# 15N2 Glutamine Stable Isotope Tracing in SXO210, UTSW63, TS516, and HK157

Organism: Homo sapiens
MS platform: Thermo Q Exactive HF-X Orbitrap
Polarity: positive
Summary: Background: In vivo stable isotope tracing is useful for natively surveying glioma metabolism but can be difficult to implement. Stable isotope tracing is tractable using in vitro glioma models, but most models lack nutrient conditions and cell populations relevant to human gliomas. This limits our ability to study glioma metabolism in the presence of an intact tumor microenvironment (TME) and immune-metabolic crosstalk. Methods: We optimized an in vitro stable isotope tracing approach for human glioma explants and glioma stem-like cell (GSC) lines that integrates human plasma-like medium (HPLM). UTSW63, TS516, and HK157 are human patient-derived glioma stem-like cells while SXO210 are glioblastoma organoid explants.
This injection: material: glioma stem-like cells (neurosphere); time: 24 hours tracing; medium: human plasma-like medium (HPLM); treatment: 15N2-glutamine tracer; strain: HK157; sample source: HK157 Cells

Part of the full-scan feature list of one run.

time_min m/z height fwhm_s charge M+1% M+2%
8.25 113.070 4.5e5 6 - - -
8.27 131.047 4.2e6 7 1 4 -
8.27 103.052 8.4e5 7 - - -
8.27 365.104 8.1e5 20 1 13 -
8.27 208.995 3.6e5 7 1 19 -
8.29 148.060 7.7e7 5 1 3 1
8.29 149.057 2.7e7 8 1 2 -
8.29 84.044 1.5e7 5 1 3 1
8.29 85.041 4.7e6 8 1 3 -
8.29 102.055 3.3e6 7 1 2 -
8.29 192.024 2.2e6 6 1 4 -
8.29 250.050 1.3e6 10 1 8 4
8.29 89.071 1.0e6 22 - - -
8.29 207.998 9.9e5 7 - - -
8.29 156.076 7.8e5 41 - - -
8.29 186.016 6.4e5 6 - - -
8.29 193.021 6.3e5 7 - - -
8.29 381.078 4.3e5 17 1 17 -
8.29 214.006 3.7e5 9 - - -
8.29 231.062 2.9e5 8 - - -
8.29 361.058 2.8e5 7 - - -
8.31 122.081 6.2e6 9 - - -
8.33 229.979 3.8e5 9 - - -
8.39 122.081 6.6e6 6 - - -
8.39 162.076 4.1e5 7 - - -
8.43 104.107 7.7e6 15 - - -
8.43 134.045 6.3e6 7 1 2 1
8.43 135.042 1.3e6 7 1 4 -
8.43 178.008 7.7e5 6 - - -
8.43 193.982 4.4e5 7 - - -
8.43 88.039 4.1e5 7 - - -
8.50 331.044 4.6e6 9 1 7 1
8.50 353.026 1.4e6 9 1 8 -
8.50 315.079 1.1e6 7 1 7 -
8.50 368.999 4.4e5 9 1 7 7
8.50 375.007 3.4e5 8 1 7 -
8.52 78.955 2.6e5 27 - - -
8.56 144.927 6.1e5 22 - - -
8.56 128.953 4.8e5 27 - - -
8.56 160.901 2.9e5 25 - - -
8.60 89.071 1.5e6 19 - - -
8.60 212.052 2.7e5 6 - - -
8.64 118.086 2.4e6 44 - - -
8.64 201.964 5.9e5 9 - - -
8.64 141.113 2.7e5 58 - - -
8.66 142.026 5.5e6 11 1 1 -
8.66 164.008 1.4e6 11 - - -
8.66 185.990 6.8e5 9 - - -
8.68 106.086 5.4e5 6 - - -
8.74 89.071 1.5e6 10 - - -
8.74 346.008 3.2e5 13 1 9 -
8.76 203.052 1.2e6 6 1 3 1
8.76 399.143 7.7e5 17 1 10 23
8.78 122.081 8.1e6 6 - - -
8.78 88.075 7.5e5 56 - - -
8.80 106.086 3.3e6 6 - - -
8.82 317.056 8.2e6 10 1 5 1
8.82 250.050 1.5e6 20 1 5 6
8.82 339.037 1.1e6 9 1 10 -
8.83 198.037 1.4e6 7 - - -
8.83 214.010 4.2e5 8 - - -
8.83 220.018 3.3e5 8 - - -
8.83 235.992 2.7e5 8 - - -
8.85 122.081 9.5e6 7 - - -
8.85 106.086 4.4e6 13 - - -
8.85 234.076 7.0e5 16 1 7 6
8.87 263.123 3.4e6 7 1 7 1
8.87 83.060 1.0e6 26 - - -
8.87 132.076 8.5e5 5 - - -
8.87 264.120 3.2e5 7 - - -
8.87 550.071 2.7e5 7 1 16 -
8.89 234.024 1.3e6 8 1 3 -
8.89 216.014 1.1e6 8 1 4 -
8.89 249.998 8.5e5 8 1 5 7
8.89 423.077 4.0e5 6 - - -
8.91 212.043 2.3e7 8 1 2 -
8.91 223.074 1.0e7 9 1 4 2
8.91 315.079 4.0e6 10 1 6 1
8.91 261.030 2.4e6 9 1 6 4
8.91 88.021 1.1e6 9 - - -
8.91 114.066 5.4e5 8 - - -
8.91 237.995 5.3e5 8 - - -
8.91 134.027 4.5e5 8 - - -
8.91 331.053 3.4e5 8 1 11 -
8.91 136.048 3.3e5 8 - - -
8.91 445.059 2.9e5 6 - - -
8.91 224.071 2.7e5 8 - - -
8.93 212.095 4.7e6 13 1 4 2
8.93 245.056 1.8e6 10 1 6 4
8.93 89.071 1.6e6 8 - - -
8.93 253.969 3.5e5 9 - - -
8.93 112.050 3.0e5 27 - - -
8.95 122.081 9.1e6 14 - - -
8.97 359.006 3.8e5 8 1 10 -
8.99 355.010 1.6e6 9 1 9 43
8.99 376.992 3.3e5 21 - - -
9.05 350.015 2.3e6 11 1 7 1
9.05 75.055 6.9e5 98 - - -
9.05 371.996 5.7e5 11 1 8 -
9.13 118.086 2.3e6 18 - - -
9.18 89.071 1.7e6 16 1 2 -
9.20 98.984 1.7e6 8 - - -
9.20 283.018 1.6e6 8 1 4 -
9.20 83.060 9.9e5 72 1 4 -
9.20 305.000 8.5e5 8 1 5 -
9.20 298.992 3.2e5 8 1 7 7
9.20 132.076 2.7e5 5 - - -
9.22 315.079 1.0e6 7 - - -
9.22 320.974 6.2e5 8 1 6 8
9.28 122.081 7.4e6 6 - - -
9.30 118.086 2.2e6 6 - - -
9.32 122.081 7.8e6 11 - - -
9.36 118.086 2.2e6 6 - - -
9.36 89.071 1.8e6 13 - - -
9.44 231.062 3.5e6 13 1 4 -
9.46 269.017 7.9e5 18 1 8 5
9.46 253.044 5.1e5 14 - - -
9.48 88.076 5.6e5 18 - - -
9.52 171.149 4.7e5 23 - - -
9.57 118.086 2.2e6 11 - - -
9.65 89.071 1.8e6 4 1 2 -
9.67 122.081 7.9e6 9 - - -
9.71 128.953 8.7e5 30 - - -
9.83 144.927 1.2e6 54 - - -
9.89 118.086 2.0e6 7 - - -
9.93 89.071 1.8e6 29 - - -
9.95 171.149 4.3e5 9 - - -
9.99 508.001 1.1e6 13 - - -
9.99 613.157 4.4e5 11 1 44 13
10.01 212.095 1.9e6 36 - - -
10.01 104.070 6.1e5 370 1 3 -
10.01 508.998 3.9e5 13 - - -
10.01 509.995 2.8e5 14 - - -
10.03 122.081 7.8e6 16 - - -
10.04 89.071 1.8e6 13 - - -
10.06 90.091 6.0e5 28 1 5 -
10.08 118.086 2.4e6 15 - - -
10.18 212.095 1.4e6 14 - - -
10.18 128.953 9.5e5 39 - - -
10.20 144.927 1.3e6 13 - - -
10.24 160.901 5.1e5 68 - - -
10.28 118.086 2.2e6 6 - - -
10.28 78.955 3.3e5 89 - - -
10.40 122.081 7.8e6 21 - - -
10.40 327.079 2.1e6 7 1 5 -
10.42 315.079 6.4e6 6 1 5 -
10.42 89.071 1.9e6 6 1 3 -
10.42 343.053 1.9e6 7 1 6 5
10.42 305.097 1.1e6 8 1 7 -
10.42 148.060 4.3e5 8 - - -
10.42 331.053 3.6e5 5 - - -
10.44 180.894 5.2e5 10 - - -
10.44 196.868 3.2e5 12 - - -
10.44 84.044 3.0e5 13 - - -
10.46 130.050 4.6e5 7 - - -
10.46 308.090 4.3e5 10 1 7 -
10.47 293.097 2.1e7 6 1 8 1
10.47 212.095 2.9e6 10 - - -
10.47 142.938 1.8e6 8 - - -
10.47 263.087 1.8e6 6 1 6 -
10.47 160.060 1.1e6 6 - - -
10.47 158.912 1.0e6 8 - - -
10.47 278.861 8.9e5 7 - - -
10.47 262.887 7.2e5 7 - - -
10.47 235.092 5.9e5 6 1 7 -
10.47 132.065 4.4e5 7 - - -
10.47 294.835 3.4e5 7 - - -
10.47 398.810 3.1e5 7 - - -
10.49 88.076 5.6e5 68 - - -
10.49 231.062 3.4e5 10 1 11 -
10.51 164.920 5.4e5 12 - - -
10.53 132.076 5.7e5 5 - - -
10.55 122.081 7.6e6 11 - - -
10.65 83.060 8.9e5 18 - - -
10.65 160.901 5.8e5 12 - - -
10.65 150.112 2.9e5 161 - - -
10.67 186.034 5.4e5 34 - - -
10.71 128.953 1.1e6 23 - - -
10.73 144.927 1.3e6 108 - - -
10.73 88.076 5.3e5 41 - - -
10.73 171.149 4.9e5 110 - - -
10.81 122.081 7.6e6 23 - - -
10.81 186.034 5.7e5 8 - - -
10.81 160.901 5.4e5 69 - - -
10.88 114.091 9.6e5 34 - - -
10.94 131.118 2.1e6 21 1 3 -
10.98 118.086 2.3e6 8 - - -
11.00 78.955 3.5e5 181 - - -
11.10 89.071 2.1e6 14 - - -
11.14 89.071 2.1e6 7 - - -
11.22 122.081 7.4e6 12 - - -
11.22 89.071 2.1e6 7 1 2 -
11.28 89.071 2.0e6 5 - - -
11.37 89.071 2.2e6 8 - - -
11.39 122.081 8.7e6 30 1 2 -
11.47 128.953 9.5e5 75 - - -
11.49 118.086 2.2e6 5 - - -
11.65 118.086 2.6e6 12 - - -
11.65 88.076 5.5e5 25 - - -
11.67 89.071 2.1e6 15 - - -
11.69 122.081 7.1e6 6 - - -
11.76 118.086 2.4e6 7 - - -
11.84 88.075 5.4e5 89 - - -
11.86 122.081 7.6e6 9 - - -
11.86 116.070 7.3e5 22 - - -
11.86 133.097 6.9e5 20 - - -
11.96 160.901 4.1e5 118 - - -
12.10 75.055 4.9e5 140 - - -
12.10 74.060 3.8e5 160 - - -
12.10 166.107 2.7e5 387 - - -
12.17 171.149 4.9e5 33 - - -
12.17 149.023 3.5e5 249 - - -
12.19 118.086 2.7e6 22 - - -
12.21 122.081 8.1e6 23 - - -
12.25 122.081 6.7e6 5 - - -
12.33 122.081 7.4e6 8 - - -
12.33 89.071 2.2e6 21 - - -
12.41 83.060 5.4e5 8 - - -
12.48 122.081 8.8e6 5 - - -
12.48 132.076 8.9e5 4 - - -
12.50 83.060 6.6e5 7 - - -
12.56 118.086 2.6e6 18 - - -
12.56 144.927 7.5e5 54 - - -
12.58 128.953 6.9e5 49 - - -
12.62 122.081 8.0e6 6 - - -
12.70 162.034 4.0e5 56 - - -
12.72 131.081 4.2e5 283 - - -
12.74 118.086 2.6e6 26 - - -
12.74 89.071 2.3e6 19 1 2 -
12.84 122.081 8.8e6 25 - - -
12.84 322.076 1.7e6 9 1 6 -
12.84 360.031 5.9e5 9 1 13 8
12.84 130.086 5.8e5 6 - - -
12.84 171.149 5.1e5 27 - - -
12.84 366.039 2.7e5 11 - - -
12.86 344.058 1.4e6 9 1 9 -
12.86 250.050 5.8e5 63 1 7 -
12.91 147.113 1.8e6 18 1 4 -
12.93 84.081 5.0e5 20 1 6 -
12.99 130.086 7.1e5 15 - - -
13.01 149.023 3.3e5 70 - - -
13.13 118.086 2.5e6 15 - - -
13.13 89.071 2.2e6 16 - - -
13.17 122.081 8.3e6 13 - - -
13.17 171.149 4.2e5 28 - - -
13.40 118.086 2.6e6 8 - - -
13.40 144.927 6.6e5 63 - - -
13.40 128.953 6.2e5 15 - - -
13.40 171.148 4.9e5 16 - - -
13.40 452.879 2.9e5 101 - - -
13.42 375.936 3.8e5 163 - - -
13.52 175.119 1.2e7 27 1 3 -
13.52 118.086 2.6e6 12 - - -
13.54 83.060 5.2e5 7 - - -
13.60 162.034 5.6e5 43 1 5 -
13.63 122.081 8.5e6 21 - - -
13.63 89.071 2.4e6 12 1 2 -
13.63 150.112 3.2e5 225 - - -
13.65 390.876 3.2e5 158 - - -
13.67 122.081 7.2e6 5 - - -
13.73 429.087 5.7e5 302 1 29 -
13.83 122.081 8.1e6 18 - - -
13.83 118.086 2.7e6 7 - - -
13.83 128.953 5.8e5 54 - - -
13.87 88.075 5.3e5 64 - - -
13.91 171.149 4.9e5 54 - - -
13.91 468.853 2.7e5 139 - - -
13.95 89.071 2.3e6 27 - - -
13.95 131.081 4.7e5 54 - - -
14.00 162.034 6.4e5 30 - - -
14.00 240.010 2.7e5 138 - - -
14.04 123.055 2.8e5 311 - - -
14.10 122.081 7.6e6 7 - - -
14.10 170.128 3.1e5 262 - - -
14.20 162.034 6.0e5 6 - - -
14.22 122.081 8.2e6 9 - - -
14.22 186.034 4.5e6 130 - - -
14.22 89.071 2.3e6 11 1 2 -
14.22 298.943 3.3e5 146 - - -
14.26 122.081 8.4e6 6 - - -
14.28 88.075 4.6e5 18 - - -
14.34 89.071 2.2e6 7 - - -
14.36 162.034 7.1e5 12 1 4 -
14.37 95.060 2.7e5 373 - - -
14.41 463.145 3.1e5 208 - - -
14.45 122.081 8.3e6 11 - - -
14.45 89.071 2.1e6 9 - - -
14.45 222.000 4.7e5 137 - - -
14.47 204.044 2.6e6 106 1 4 -
14.47 445.118 1.4e6 296 1 29 17
14.47 462.145 1.1e6 281 - - -
14.47 162.034 7.0e5 6 - - -
14.49 212.095 1.9e6 14 1 5 -
14.49 144.927 4.9e5 6 - - -
14.49 374.902 3.9e5 163 - - -
14.49 221.084 3.6e5 429 - - -
14.51 122.081 8.3e6 4 - - -
14.78 81.070 3.5e5 8 - - -
14.94 81.070 4.5e5 9 - - -
14.97 81.045 3.4e5 8 - - -
15.23 81.070 1.2e6 9 - - -
15.25 137.132 1.2e6 13 - - -
15.25 373.097 1.1e6 27 - - -
15.25 328.160 5.9e5 34 - - -
15.25 240.094 3.0e5 36 1 10 -
15.26 239.094 2.9e6 51 1 4 6
15.26 357.065 3.9e5 27 - - -
15.36 137.132 1.2e6 14 - - -
15.36 139.111 4.9e5 28 1 10 -
15.40 226.042 2.8e5 14 - - -
15.42 355.069 2.9e6 27 - - -
15.42 81.070 1.4e6 12 1 6 -
15.42 296.101 1.1e6 20 - - -
15.42 356.068 5.3e5 27 - - -
15.42 209.011 4.2e5 20 - - -
15.44 221.084 1.7e7 22 1 3 6
15.44 295.103 9.9e6 20 1 4 -
15.44 371.100 8.0e6 27 1 19 1
15.44 402.179 5.1e6 18 1 18 14
15.44 369.121 4.0e6 18 1 17 13
15.44 222.083 1.7e6 22 1 6 5
15.44 207.032 1.5e6 21 - - -
15.44 281.050 1.2e6 17 - - -
15.44 311.133 1.1e6 35 - - -
15.44 313.112 3.5e5 31 - - -
15.46 385.152 3.1e6 18 1 18 13
15.46 149.044 8.6e5 20 - - -
15.46 119.081 5.3e5 21 - - -
15.46 145.007 4.2e5 14 - - -
15.46 188.091 3.7e5 21 - - -
15.46 431.084 3.3e5 10 1 28 -
15.48 81.070 1.4e6 7 - - -
15.48 149.023 4.0e5 9 1 10 -
15.50 225.042 2.7e6 20 - - -
15.50 248.058 9.4e5 13 1 6 -
15.50 297.099 8.5e5 20 - - -
15.50 341.017 3.0e5 9 - - -
15.50 102.091 3.0e5 13 - - -
15.51 162.034 8.0e5 9 - - -
15.51 204.044 7.0e5 9 1 8 -
15.51 430.087 5.2e5 10 - - -
15.51 163.017 5.1e5 14 - - -
15.51 171.148 3.4e5 10 - - -
